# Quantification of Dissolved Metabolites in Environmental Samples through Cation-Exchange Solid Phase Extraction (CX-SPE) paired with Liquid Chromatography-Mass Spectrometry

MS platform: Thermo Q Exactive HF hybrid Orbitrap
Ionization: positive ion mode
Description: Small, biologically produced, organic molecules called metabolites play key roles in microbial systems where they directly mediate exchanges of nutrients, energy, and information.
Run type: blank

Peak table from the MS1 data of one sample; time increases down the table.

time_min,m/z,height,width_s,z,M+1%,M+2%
0.27,161.096,2.7e4,11,-,-,-
0.27,281.150,2.6e4,13,-,-,-
0.27,61.062,2.4e4,70,-,-,-
0.27,141.114,2.3e4,12,-,-,-
0.27,217.107,2.2e4,9,-,-,-
0.27,215.103,2.1e4,16,-,-,-
0.28,166.975,9.3e4,75,-,-,-
0.28,136.971,5.8e4,27,-,-,-
0.28,170.118,2.6e4,10,-,-,-
0.28,75.996,2.6e4,19,-,-,-
0.28,140.126,1.7e4,5,-,-,-
0.30,90.011,3.4e4,22,-,-,-
0.30,107.050,2.7e4,75,-,-,-
0.30,220.133,2.4e4,25,-,-,-
0.32,109.102,2.7e4,50,-,-,-
0.32,166.087,2.1e4,22,-,-,-
0.35,152.082,4.3e4,84,-,-,-
0.37,130.065,3.6e4,56,-,-,-
0.37,150.113,2.2e4,15,-,-,-
0.37,82.049,2.0e4,9,-,-,-
0.38,272.970,1.3e5,93,-,-,-
0.38,213.094,1.3e5,12,-,-,-
0.38,214.126,5.7e4,80,-,-,-
0.38,246.243,4.1e4,80,-,-,-
0.38,199.049,2.1e4,54,-,-,-
0.38,211.108,2.0e4,10,-,-,-
0.38,113.060,1.9e4,12,-,-,-
0.38,106.066,1.6e4,6,-,-,-
0.40,210.185,2.0e4,7,-,-,-
0.40,182.129,1.9e4,13,-,-,-
0.41,108.081,5.9e4,40,-,-,-
0.41,180.160,2.9e4,74,-,-,-
0.41,512.504,2.9e4,75,-,-,-
0.41,93.035,2.8e4,71,-,-,-
0.41,399.972,2.4e4,16,-,-,-
0.41,158.081,2.2e4,7,-,-,-
0.41,100.040,1.9e4,14,-,-,-
0.41,406.057,1.8e4,9,-,-,-
0.41,370.234,1.7e4,6,-,-,-
0.41,164.107,1.7e4,10,-,-,-
